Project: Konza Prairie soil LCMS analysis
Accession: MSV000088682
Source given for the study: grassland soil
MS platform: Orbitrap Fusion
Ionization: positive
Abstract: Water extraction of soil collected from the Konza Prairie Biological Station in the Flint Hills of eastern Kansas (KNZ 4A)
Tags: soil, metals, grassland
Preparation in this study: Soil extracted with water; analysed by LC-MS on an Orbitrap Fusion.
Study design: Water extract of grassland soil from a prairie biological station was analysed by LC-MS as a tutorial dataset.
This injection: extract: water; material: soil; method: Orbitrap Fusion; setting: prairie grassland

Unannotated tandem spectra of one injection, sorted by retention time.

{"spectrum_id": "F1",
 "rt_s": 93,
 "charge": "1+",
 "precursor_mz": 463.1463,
 "mz_values": [72.9384, 90.9897, 148.9075, 149.8893, 167.0522, 224.9268, 226.0336, 326.0007, 341.0069, 341.9245, 342.9718, 343.9840, 358.9615, 359.9293, 361.9752],
 "intensity_values": [11, 21, 23, 6, 18, 6, 11, 10, 16, 47, 4, 4, 57, 100, 7]}

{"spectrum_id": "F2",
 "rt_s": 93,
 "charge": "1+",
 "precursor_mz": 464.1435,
 "mz_values": [72.8895, 90.9018, 148.9431, 151.0699, 167.1009, 222.8971, 224.9261, 226.8833, 341.0117, 341.9043, 343.0722, 344.9563, 358.9369, 359.9510, 360.8793, 363.2110],
 "intensity_values": [11, 10, 24, 6, 4, 9, 5, 5, 13, 4, 25, 9, 19, 10, 100, 5]}

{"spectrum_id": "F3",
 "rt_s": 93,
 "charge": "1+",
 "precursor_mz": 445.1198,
 "mz_values": [72.9989, 91.0841, 99.1147, 110.9978, 149.0095, 215.0179, 223.8435, 225.1013, 227.1970, 269.3069, 324.9785, 332.7328, 341.0353, 342.8682, 358.9418, 361.7659],
 "intensity_values": [30, 67, 7, 10, 32, 4, 5, 43, 5, 9, 43, 10, 69, 13, 100, 6]}

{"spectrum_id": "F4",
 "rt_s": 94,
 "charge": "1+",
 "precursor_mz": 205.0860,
 "mz_values": [84.8935, 86.8852, 95.0321, 104.9958, 110.0345, 116.8789, 117.9250, 118.9495, 121.1013, 130.9840, 133.0378, 144.8430, 148.9924, 158.9411, 161.1897, 162.1287, 163.0651, 187.0195],
 "intensity_values": [23, 17, 17, 40, 11, 30, 23, 14, 16, 16, 15, 18, 100, 19, 11, 11, 13, 63]}

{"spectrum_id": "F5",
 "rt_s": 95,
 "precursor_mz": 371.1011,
 "mz_values": [70.9542, 72.9176, 82.9158, 91.0052, 100.9922, 111.0530, 128.9100, 147.0289, 236.0567, 268.8278, 281.0836, 285.0133, 298.9292, 302.9391],
 "intensity_values": [6, 23, 13, 55, 40, 25, 57, 28, 6, 10, 6, 100, 31, 13]}

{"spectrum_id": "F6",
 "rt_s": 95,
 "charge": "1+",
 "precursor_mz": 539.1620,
 "mz_values": [149.0799, 149.9481, 167.0197, 223.0533, 238.8967, 280.9764, 281.9755, 283.0911, 284.1038, 299.1098, 299.8643, 301.1247, 302.0294, 346.0050, 346.9229, 347.7688, 416.9578, 418.1729],
 "intensity_values": [49, 28, 27, 47, 41, 21, 45, 79, 36, 54, 84, 100, 80, 28, 53, 38, 31, 23]}

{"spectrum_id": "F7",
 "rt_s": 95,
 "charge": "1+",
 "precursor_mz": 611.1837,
 "mz_values": [72.9152, 90.9021, 91.8982, 148.9881, 221.9575, 222.8491, 239.0398, 280.8569, 282.1382, 284.8600, 286.0100, 299.0208, 299.8503, 346.0226, 355.1733, 356.0864, 401.9262, 415.9947],
 "intensity_values": [12, 18, 8, 15, 18, 10, 23, 15, 7, 27, 48, 14, 14, 8, 90, 100, 18, 19]}

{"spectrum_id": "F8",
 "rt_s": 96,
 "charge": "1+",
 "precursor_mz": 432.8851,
 "mz_values": [99.0352, 137.0014, 203.8299, 208.8384, 210.8400, 290.8713],
 "intensity_values": [100, 7, 6, 14, 18, 11]}

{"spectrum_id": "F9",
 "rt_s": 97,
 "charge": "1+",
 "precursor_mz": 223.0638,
 "mz_values": [78.9035, 93.0142, 97.0333, 121.0335, 135.0229, 145.1492, 148.8229, 163.0626, 180.0319, 180.9945, 205.1768, 208.0155, 208.8949],
 "intensity_values": [6, 5, 6, 8, 8, 4, 100, 6, 4, 6, 5, 5, 8]}

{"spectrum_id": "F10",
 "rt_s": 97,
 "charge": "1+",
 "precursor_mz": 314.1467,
 "mz_values": [91.0416, 91.9809, 148.8943, 149.8243, 233.0373],
 "intensity_values": [100, 55, 50, 30, 4]}

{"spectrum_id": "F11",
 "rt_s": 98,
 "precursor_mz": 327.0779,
 "mz_values": [98.8779, 105.0737, 152.9571, 170.9383, 173.0335, 189.9414, 208.1233, 214.8625, 229.1694, 233.0718, 250.9373, 252.7973],
 "intensity_values": [100, 6, 35, 9, 6, 5, 5, 6, 18, 41, 25, 4]}

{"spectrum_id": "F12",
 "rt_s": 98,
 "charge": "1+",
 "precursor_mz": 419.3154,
 "mz_values": [70.9187, 80.8733, 84.9804, 146.8712, 148.9944, 313.9998],
 "intensity_values": [55, 5, 25, 6, 100, 6]}

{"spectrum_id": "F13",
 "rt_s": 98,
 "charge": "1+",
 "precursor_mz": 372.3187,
 "mz_values": [54.9717, 56.9290, 89.1037, 90.9141, 100.8929, 101.9812, 111.0797, 111.9520, 128.9041, 136.9422, 147.0250, 177.9780, 180.8663, 246.7719, 269.1171, 285.0412, 285.9694, 300.0337],
 "intensity_values": [13, 15, 16, 38, 14, 27, 34, 37, 43, 9, 16, 8, 8, 10, 24, 52, 100, 7]}

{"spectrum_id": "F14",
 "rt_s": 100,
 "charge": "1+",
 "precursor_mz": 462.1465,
 "mz_values": [72.9690, 90.8748, 148.8795, 166.9767, 224.9395, 325.0590, 340.9592, 358.8783, 429.1556],
 "intensity_values": [9, 11, 18, 8, 8, 6, 43, 100, 6]}

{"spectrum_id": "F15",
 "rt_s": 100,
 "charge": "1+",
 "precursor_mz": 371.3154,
 "mz_values": [70.9960, 72.8921, 83.0154, 91.0257, 100.9012, 110.9942, 129.0376, 146.9337, 281.9679, 285.0248, 286.0417, 301.1863, 303.3740, 355.2127],
 "intensity_values": [11, 33, 23, 41, 85, 55, 100, 46, 5, 91, 9, 6, 8, 10]}

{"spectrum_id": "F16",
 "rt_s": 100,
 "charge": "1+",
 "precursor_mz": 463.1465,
 "mz_values": [72.8989, 90.9827, 148.9275, 149.9432, 166.8959, 167.9697, 223.1370, 225.0018, 225.9768, 326.0142, 340.8822, 342.0038, 358.9222, 359.8888, 363.7335, 429.9697],
 "intensity_values": [9, 17, 14, 6, 6, 5, 6, 9, 7, 7, 12, 37, 36, 100, 4, 7]}

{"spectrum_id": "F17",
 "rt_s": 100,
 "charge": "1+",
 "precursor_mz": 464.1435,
 "mz_values": [72.9766, 91.0384, 149.0370, 166.9076, 168.8420, 222.9543, 227.0714, 325.8167, 327.0118, 340.9016, 342.0193, 342.9636, 358.7842, 360.2123, 360.9831, 366.2667, 430.9644],
 "intensity_values": [6, 19, 15, 17, 5, 4, 6, 4, 10, 10, 7, 62, 20, 51, 100, 6, 5]}

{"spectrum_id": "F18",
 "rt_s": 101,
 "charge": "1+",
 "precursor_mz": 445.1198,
 "mz_values": [72.9986, 91.0186, 100.9139, 148.8735, 160.9965, 166.8883, 172.9701, 193.1052, 204.9018, 224.8754, 227.0054, 280.9868, 324.9164, 340.9285, 343.0004, 358.9547],
 "intensity_values": [38, 24, 5, 53, 12, 20, 8, 4, 5, 48, 13, 17, 55, 45, 11, 100]}

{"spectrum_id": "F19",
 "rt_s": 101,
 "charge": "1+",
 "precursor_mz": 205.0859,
 "mz_values": [57.0075, 80.9983, 86.9018, 95.0313, 104.8711, 106.1370, 118.0607, 121.0167, 133.8735, 145.0683, 149.0035, 159.1160, 162.1487, 162.9076, 172.9491, 187.0204, 190.0839, 205.0869],
 "intensity_values": [19, 21, 36, 12, 31, 12, 26, 45, 19, 53, 100, 12, 17, 47, 12, 20, 11, 64]}

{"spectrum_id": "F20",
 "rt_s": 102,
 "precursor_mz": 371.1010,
 "mz_values": [72.9436, 91.0409, 100.8728, 111.0058, 128.9325, 147.0042, 148.9221, 167.0454, 268.9633, 284.9173, 299.1199, 354.9410],
 "intensity_values": [28, 40, 22, 32, 34, 16, 5, 6, 4, 100, 7, 7]}

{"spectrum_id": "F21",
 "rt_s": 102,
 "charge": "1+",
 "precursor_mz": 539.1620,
 "mz_values": [148.8361, 149.9244, 151.0481, 178.7858, 222.8915, 281.9683, 283.0451, 284.0651, 299.0703, 300.0718, 300.8838, 301.8716, 346.9670, 347.9308, 359.3748, 360.9402, 361.7883, 418.1441],
 "intensity_values": [25, 14, 33, 18, 13, 28, 21, 33, 40, 55, 100, 56, 31, 30, 22, 13, 20, 12]}

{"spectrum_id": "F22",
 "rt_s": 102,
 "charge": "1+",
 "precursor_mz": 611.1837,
 "mz_values": [72.9879, 91.0282, 154.9039, 176.8584, 206.7550, 220.9594, 221.9225, 239.1359, 266.9734, 285.1783, 285.9849, 299.1165, 300.0223, 355.0794, 356.1190, 373.8506, 401.8112, 420.0118],
 "intensity_values": [12, 14, 19, 100, 60, 31, 16, 9, 13, 31, 22, 17, 20, 41, 59, 12, 12, 11]}

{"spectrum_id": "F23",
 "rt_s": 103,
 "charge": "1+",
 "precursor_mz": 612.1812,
 "mz_values": [90.9460, 124.8910, 176.7848, 178.7894, 190.8723, 206.8362, 207.9234, 208.8087, 220.8402, 274.9107, 276.6970, 284.9022, 287.0339, 298.8363, 355.2308, 356.0711, 356.9102, 419.2143],
 "intensity_values": [8, 17, 27, 19, 21, 100, 7, 63, 23, 13, 7, 22, 17, 6, 25, 8, 19, 8]}

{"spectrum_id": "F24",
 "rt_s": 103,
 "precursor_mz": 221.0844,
 "mz_values": [68.9675, 84.9571, 106.9792, 111.0042, 119.0966, 121.1263, 125.1480, 134.8264, 141.9744, 149.8787, 151.0250, 161.0749, 164.9863, 174.9260, 176.0970, 192.7877, 204.2104, 206.2511],
 "intensity_values": [72, 84, 43, 40, 41, 20, 38, 100, 58, 74, 39, 86, 26, 52, 26, 37, 32, 78]}

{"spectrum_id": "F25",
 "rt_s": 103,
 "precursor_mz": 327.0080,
 "mz_values": [95.0363, 98.8881, 106.8655, 152.1267, 153.0217, 160.8112, 229.1169, 233.0583, 251.0118],
 "intensity_values": [6, 100, 31, 10, 22, 8, 6, 37, 14]}

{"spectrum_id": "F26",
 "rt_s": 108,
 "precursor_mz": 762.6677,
 "mz_values": [190.8237, 206.1924, 206.8163, 274.7892, 290.7823],
 "intensity_values": [23, 4, 100, 31, 17]}

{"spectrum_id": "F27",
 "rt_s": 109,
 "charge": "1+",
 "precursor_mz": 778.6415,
 "mz_values": [122.8494, 190.8205, 206.7617, 274.8009, 290.6998],
 "intensity_values": [43, 8, 100, 17, 26]}

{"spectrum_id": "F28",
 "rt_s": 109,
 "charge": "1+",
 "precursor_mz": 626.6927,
 "mz_values": [122.9140, 206.7693, 290.8029],
 "intensity_values": [45, 100, 11]}

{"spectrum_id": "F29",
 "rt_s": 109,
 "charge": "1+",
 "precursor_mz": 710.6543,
 "mz_values": [176.8464, 206.1458, 290.7696],
 "intensity_values": [11, 25, 100]}

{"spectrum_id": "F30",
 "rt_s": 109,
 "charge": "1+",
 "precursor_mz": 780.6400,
 "mz_values": [122.8636, 124.8395, 190.9149, 206.8216, 208.7948, 274.7734, 276.8783, 290.7715, 292.8177],
 "intensity_values": [52, 14, 10, 100, 50, 19, 7, 21, 15]}

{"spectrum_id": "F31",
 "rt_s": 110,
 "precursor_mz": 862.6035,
 "mz_values": [122.8562, 190.8577, 206.9173, 274.7912, 290.8025],
 "intensity_values": [36, 7, 100, 16, 38]}

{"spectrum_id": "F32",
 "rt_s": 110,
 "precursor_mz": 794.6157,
 "mz_values": [122.8318, 206.7633, 290.7148],
 "intensity_values": [29, 100, 28]}

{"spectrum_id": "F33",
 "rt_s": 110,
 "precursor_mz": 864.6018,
 "mz_values": [122.8575, 124.8324, 190.8348, 206.7979, 274.7746, 276.8136, 290.7834, 292.7462],
 "intensity_values": [50, 9, 8, 100, 18, 7, 38, 20]}

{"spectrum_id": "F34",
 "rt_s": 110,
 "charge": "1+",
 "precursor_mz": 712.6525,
 "mz_values": [124.8344, 206.8276, 208.7767, 290.7840, 292.7933],
 "intensity_values": [13, 100, 54, 17, 11]}

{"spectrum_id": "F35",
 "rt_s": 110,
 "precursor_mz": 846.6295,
 "mz_values": [122.8610, 190.8485, 259.0023, 274.7882, 290.7798],
 "intensity_values": [100, 40, 7, 64, 55]}

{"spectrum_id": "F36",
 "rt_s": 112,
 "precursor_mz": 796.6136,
 "mz_values": [122.8706, 124.8695, 206.8212, 290.7932, 292.8454],
 "intensity_values": [35, 8, 100, 27, 19]}

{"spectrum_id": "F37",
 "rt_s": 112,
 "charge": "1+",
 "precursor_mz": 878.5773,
 "mz_values": [206.7592, 290.7452],
 "intensity_values": [100, 44]}

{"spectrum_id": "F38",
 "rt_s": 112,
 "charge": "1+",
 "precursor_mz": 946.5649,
 "mz_values": [122.8366, 190.9450, 274.8911, 290.7567],
 "intensity_values": [69, 12, 35, 100]}

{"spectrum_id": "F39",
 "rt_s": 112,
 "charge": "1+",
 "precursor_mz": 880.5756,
 "mz_values": [122.8436, 206.7554, 208.7980, 290.7971, 292.7508],
 "intensity_values": [35, 100, 36, 42, 19]}

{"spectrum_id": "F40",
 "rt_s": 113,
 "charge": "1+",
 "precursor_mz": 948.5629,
 "mz_values": [124.8804, 206.8057, 208.7570, 274.8207, 276.9596, 290.7772, 292.7482],
 "intensity_values": [10, 100, 43, 18, 8, 49, 27]}

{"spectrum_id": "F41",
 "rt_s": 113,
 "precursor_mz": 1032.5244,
 "mz_values": [122.8570, 206.8005, 207.9494, 274.7998, 276.7644, 290.6785, 292.7757],
 "intensity_values": [69, 100, 7, 15, 6, 78, 29]}

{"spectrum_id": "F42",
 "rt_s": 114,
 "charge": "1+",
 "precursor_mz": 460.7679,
 "mz_values": [122.8538, 124.8109, 206.7840, 208.7607],
 "intensity_values": [100, 52, 22, 20]}

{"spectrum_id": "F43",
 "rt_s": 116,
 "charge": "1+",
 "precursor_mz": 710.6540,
 "mz_values": [206.7914, 290.8269],
 "intensity_values": [100, 16]}

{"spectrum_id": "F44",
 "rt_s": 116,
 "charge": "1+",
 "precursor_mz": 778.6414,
 "mz_values": [176.9204, 190.9115, 272.7033, 274.7763, 288.7567, 289.7169, 290.7782, 356.6756],
 "intensity_values": [10, 35, 7, 67, 10, 5, 100, 10]}

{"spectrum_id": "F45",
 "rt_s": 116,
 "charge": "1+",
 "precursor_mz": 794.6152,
 "mz_values": [122.8513, 206.8973, 288.8612, 290.7181],
 "intensity_values": [31, 100, 4, 27]}

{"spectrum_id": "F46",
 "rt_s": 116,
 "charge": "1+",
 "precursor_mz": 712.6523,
 "mz_values": [122.8721, 206.8031, 208.7922, 290.8393, 292.8146],
 "intensity_values": [42, 100, 45, 17, 10]}

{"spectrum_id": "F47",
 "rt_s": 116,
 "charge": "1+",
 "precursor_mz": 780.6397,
 "mz_values": [124.8888, 190.9544, 206.7921, 208.7817, 274.8636, 276.8735, 290.7584, 292.7621],
 "intensity_values": [14, 8, 100, 54, 20, 9, 18, 13]}

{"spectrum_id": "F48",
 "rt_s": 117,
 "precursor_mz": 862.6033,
 "mz_values": [190.8474, 206.8065, 274.8166, 288.8383, 290.8307, 356.7742, 358.8079],
 "intensity_values": [7, 100, 16, 9, 32, 12, 5]}

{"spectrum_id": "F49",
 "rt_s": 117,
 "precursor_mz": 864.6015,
 "mz_values": [190.8483, 206.8358, 208.8825, 274.8752, 276.9343, 288.7759, 290.8291, 292.8048, 381.0580],
 "intensity_values": [5, 100, 37, 13, 8, 10, 28, 8, 6]}

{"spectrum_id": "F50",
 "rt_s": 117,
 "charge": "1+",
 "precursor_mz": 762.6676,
 "mz_values": [122.8952, 172.8182, 174.8444, 190.8465, 206.8822, 256.8100, 258.8115, 272.8519, 274.7542, 290.8094, 358.7713, 484.6535],
 "intensity_values": [67, 15, 10, 24, 100, 14, 17, 7, 47, 24, 5, 6]}

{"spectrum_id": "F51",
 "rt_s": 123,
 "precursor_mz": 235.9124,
 "mz_values": [84.9576, 104.9529, 114.0000, 116.0990, 128.8445, 131.1654, 138.0878, 151.9238, 153.8627, 163.1747, 166.0547, 173.0273, 178.1060, 179.9955, 203.9442, 205.9827, 219.1659],
 "intensity_values": [13, 16, 11, 6, 11, 13, 8, 100, 17, 7, 8, 10, 24, 40, 8, 5, 46]}

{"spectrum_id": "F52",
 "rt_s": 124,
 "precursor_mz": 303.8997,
 "mz_values": [68.9476, 83.0948, 111.0896, 135.9157, 151.8810, 191.0898, 209.0590, 258.1053],
 "intensity_values": [67, 6, 100, 4, 32, 7, 8, 5]}

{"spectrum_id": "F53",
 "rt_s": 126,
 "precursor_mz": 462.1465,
 "mz_values": [72.8911, 90.9328, 148.8553, 166.9052, 225.0219, 324.9736, 340.9091, 358.9050],
 "intensity_values": [9, 12, 23, 12, 8, 13, 50, 100]}

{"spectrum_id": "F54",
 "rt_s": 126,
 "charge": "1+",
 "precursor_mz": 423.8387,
 "mz_values": [161.0318, 173.1956, 184.0340, 195.7894, 270.9897, 292.7930, 310.8217, 348.8552, 378.0509, 388.2848, 405.3194],
 "intensity_values": [9, 9, 11, 4, 22, 4, 15, 100, 4, 6, 5]}

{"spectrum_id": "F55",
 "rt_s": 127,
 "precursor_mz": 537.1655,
 "mz_values": [90.9504, 148.8692, 167.0653, 167.9239, 221.1109, 222.1073, 223.0695, 224.0992, 280.9615, 282.0267, 298.9314, 299.9370, 341.8950, 344.9145, 345.9040, 359.0663, 414.9414, 415.9774],
 "intensity_values": [11, 40, 21, 13, 8, 7, 12, 8, 43, 52, 92, 100, 8, 18, 30, 15, 11, 28]}

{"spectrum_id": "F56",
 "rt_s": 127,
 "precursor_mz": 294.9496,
 "mz_values": [106.9956, 109.0333, 119.1523, 120.9251, 133.0695, 148.9584, 151.8536, 166.8691, 167.9727, 181.9645, 189.1309, 190.1223, 193.1242, 208.0737, 225.0816, 234.9418, 245.0814, 277.1475],
 "intensity_values": [4, 5, 11, 4, 6, 5, 26, 5, 5, 100, 4, 6, 7, 5, 4, 6, 7, 6]}

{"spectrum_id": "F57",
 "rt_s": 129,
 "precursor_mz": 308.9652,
 "mz_values": [151.9179, 165.9636, 172.9030, 174.0259, 181.9108, 187.0783, 188.9741, 190.0161, 190.9967, 191.9442, 202.9906, 204.0164, 220.0394, 221.9967, 234.0393, 245.0263, 248.9901, 278.8982],
 "intensity_values": [28, 97, 19, 54, 100, 21, 20, 84, 45, 32, 22, 44, 37, 19, 27, 21, 26, 80]}

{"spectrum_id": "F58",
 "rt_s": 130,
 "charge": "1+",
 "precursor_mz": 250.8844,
 "mz_values": [105.0195, 148.9687, 154.9981, 158.9256, 160.9715, 171.0850, 172.9489, 174.9932, 183.0742, 187.0699, 188.9757, 190.9347, 192.9733, 201.0335, 204.8798, 207.1015, 219.0133, 232.9557],
 "intensity_values": [20, 34, 19, 21, 23, 26, 58, 28, 41, 35, 60, 46, 35, 32, 29, 49, 32, 100]}

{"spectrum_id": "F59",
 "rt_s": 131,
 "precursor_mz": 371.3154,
 "mz_values": [56.9286, 70.9231, 72.8991, 74.9964, 90.9032, 100.9460, 110.9977, 128.9574, 146.8915, 268.8658, 281.0511, 284.9390, 298.9446, 300.0700, 340.9033, 355.0283],
 "intensity_values": [14, 16, 36, 6, 47, 82, 62, 69, 40, 8, 7, 100, 10, 4, 6, 8]}

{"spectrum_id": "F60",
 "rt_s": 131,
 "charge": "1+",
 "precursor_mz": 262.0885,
 "mz_values": [112.0095, 129.9445, 140.9496, 144.9861, 158.1638, 158.9370, 168.9346, 172.9523, 186.1437, 186.9930, 190.9551, 204.9631, 211.9109, 225.9641, 230.0009, 233.9601, 243.8886, 247.9328],
 "intensity_values": [7, 15, 5, 7, 5, 39, 39, 23, 12, 100, 40, 81, 6, 10, 24, 6, 39, 8]}

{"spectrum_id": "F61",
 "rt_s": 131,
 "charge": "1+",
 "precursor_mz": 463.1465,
 "mz_values": [72.9381, 91.0719, 91.9009, 148.9716, 166.9557, 224.2628, 325.9834, 334.1413, 334.9409, 340.9909, 341.9901, 343.9303, 348.0349, 359.0068, 359.9008, 369.7602, 387.7942, 430.0450],
 "intensity_values": [8, 15, 4, 17, 7, 7, 9, 9, 15, 16, 40, 4, 8, 27, 100, 4, 6, 5]}

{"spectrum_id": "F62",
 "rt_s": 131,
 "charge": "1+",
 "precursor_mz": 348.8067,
 "mz_values": [174.8534, 246.0255, 253.1841, 255.2495, 256.1319, 259.1065, 272.7131, 273.9678, 291.8979, 301.0404, 302.8794, 305.7309, 307.0348, 312.6855, 319.9990, 321.0804, 330.9293, 335.0005],
 "intensity_values": [10, 14, 16, 11, 12, 9, 16, 100, 64, 8, 39, 7, 10, 8, 8, 43, 9, 11]}

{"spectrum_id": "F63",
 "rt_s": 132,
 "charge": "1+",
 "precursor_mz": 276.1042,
 "mz_values": [112.0360, 130.0428, 158.9078, 161.0166, 168.9773, 171.0920, 172.9425, 183.0694, 186.9752, 190.7888, 201.0016, 204.9855, 213.8994, 218.9403, 225.9941, 229.9416, 243.8922, 261.8237],
 "intensity_values": [13, 21, 35, 6, 32, 7, 40, 50, 100, 27, 98, 83, 7, 96, 9, 8, 37, 10]}

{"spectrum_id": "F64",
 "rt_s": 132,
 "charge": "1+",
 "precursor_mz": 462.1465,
 "mz_values": [72.9106, 149.0126, 166.9491, 223.0056, 224.8411, 316.0378, 320.0639, 324.9767, 334.0143, 340.9046, 358.9381, 368.9225],
 "intensity_values": [10, 23, 13, 6, 8, 6, 7, 9, 28, 51, 100, 4]}

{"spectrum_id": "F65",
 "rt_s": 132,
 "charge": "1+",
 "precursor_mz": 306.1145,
 "mz_values": [158.9450, 169.0354, 172.9572, 186.9678, 190.9436, 204.9510, 216.9802, 234.9416, 269.8838, 287.8395, 291.9650],
 "intensity_values": [5, 6, 6, 88, 8, 100, 12, 5, 6, 6, 5]}

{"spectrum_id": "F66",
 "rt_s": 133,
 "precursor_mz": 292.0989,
 "mz_values": [168.9593, 173.0360, 185.0396, 186.9989, 190.8933, 202.0216, 202.9844, 204.8775, 215.9729, 216.9502, 220.0623, 220.9867, 227.9884, 229.9780, 233.9300, 255.9024, 274.0062, 278.0129],
 "intensity_values": [6, 55, 6, 86, 49, 10, 27, 100, 6, 10, 11, 21, 7, 7, 11, 13, 16, 8]}

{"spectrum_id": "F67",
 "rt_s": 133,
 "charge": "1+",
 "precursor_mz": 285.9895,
 "mz_values": [189.8080, 196.7769, 206.0689, 213.8678, 215.0989, 221.2271, 222.2215, 227.2413, 228.9841, 233.0170, 238.9837, 239.9713, 242.2622, 253.1053, 253.9743, 257.9922, 267.8272, 271.9408],
 "intensity_values": [30, 12, 22, 17, 24, 20, 16, 19, 15, 36, 12, 53, 20, 15, 100, 24, 90, 34]}

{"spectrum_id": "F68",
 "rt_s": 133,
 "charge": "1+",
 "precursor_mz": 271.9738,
 "mz_values": [69.0042, 80.9395, 83.0430, 93.0502, 97.0610, 121.0475, 182.0123, 199.1867, 203.8663, 210.1097, 214.0828, 219.0605, 219.9964, 225.8251, 232.7977, 237.1713, 243.9581, 253.9122],
 "intensity_values": [17, 35, 34, 17, 13, 19, 17, 13, 19, 26, 15, 13, 18, 34, 24, 14, 48, 100]}

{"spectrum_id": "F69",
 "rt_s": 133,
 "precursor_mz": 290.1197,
 "mz_values": [111.9995, 129.9631, 172.9903, 182.9994, 190.9410, 201.0116, 218.9674, 225.9740, 232.7717, 243.8848, 253.8866, 271.9383],
 "intensity_values": [5, 7, 21, 33, 5, 100, 88, 9, 6, 19, 6, 17]}

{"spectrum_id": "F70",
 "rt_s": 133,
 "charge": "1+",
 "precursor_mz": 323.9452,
 "mz_values": [174.9733, 189.0529, 192.9978, 204.1271, 205.0925, 207.0196, 226.2002, 228.7815, 229.7722, 234.7829, 235.8804, 260.1168, 262.0380, 265.9614, 280.0623, 292.2943, 294.0175, 305.9682],
 "intensity_values": [67, 39, 79, 39, 100, 25, 17, 14, 24, 37, 17, 32, 47, 17, 62, 16, 50, 15]}

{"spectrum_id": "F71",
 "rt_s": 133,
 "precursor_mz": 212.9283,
 "mz_values": [68.9814, 83.1048, 84.9272, 92.9805, 94.9945, 107.0287, 111.1036, 131.1048, 135.0419, 137.0018, 139.1750, 148.8794, 153.1350, 166.9153, 169.9759, 172.9706, 185.1627, 195.0677],
 "intensity_values": [33, 23, 43, 64, 54, 45, 53, 25, 30, 24, 31, 63, 35, 100, 25, 41, 78, 43]}

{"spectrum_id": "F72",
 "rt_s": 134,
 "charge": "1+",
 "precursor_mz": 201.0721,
 "mz_values": [138.9011, 164.9418, 182.8669],
 "intensity_values": [11, 19, 100]}

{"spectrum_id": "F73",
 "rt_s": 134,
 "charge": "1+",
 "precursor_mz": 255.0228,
 "mz_values": [95.0790, 97.0250, 121.1454, 147.0520, 163.1280, 167.8292, 170.7951, 180.0837, 182.2123, 194.9768, 198.2396, 205.1336, 206.7885, 209.0315, 221.2281, 222.8327, 227.2047, 240.9864],
 "intensity_values": [35, 34, 62, 35, 51, 35, 54, 37, 39, 51, 60, 36, 46, 38, 50, 100, 37, 71]}

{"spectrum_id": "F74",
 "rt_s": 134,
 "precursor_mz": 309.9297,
 "mz_values": [175.0059, 186.1924, 187.1236, 191.0694, 193.1311, 196.9992, 203.8606, 204.8202, 220.1690, 220.9806, 222.1404, 223.1059, 230.0027, 245.9152, 247.7953, 259.8017, 279.9352, 292.0377],
 "intensity_values": [79, 56, 36, 100, 61, 31, 51, 54, 72, 45, 40, 34, 81, 34, 29, 36, 73, 44]}
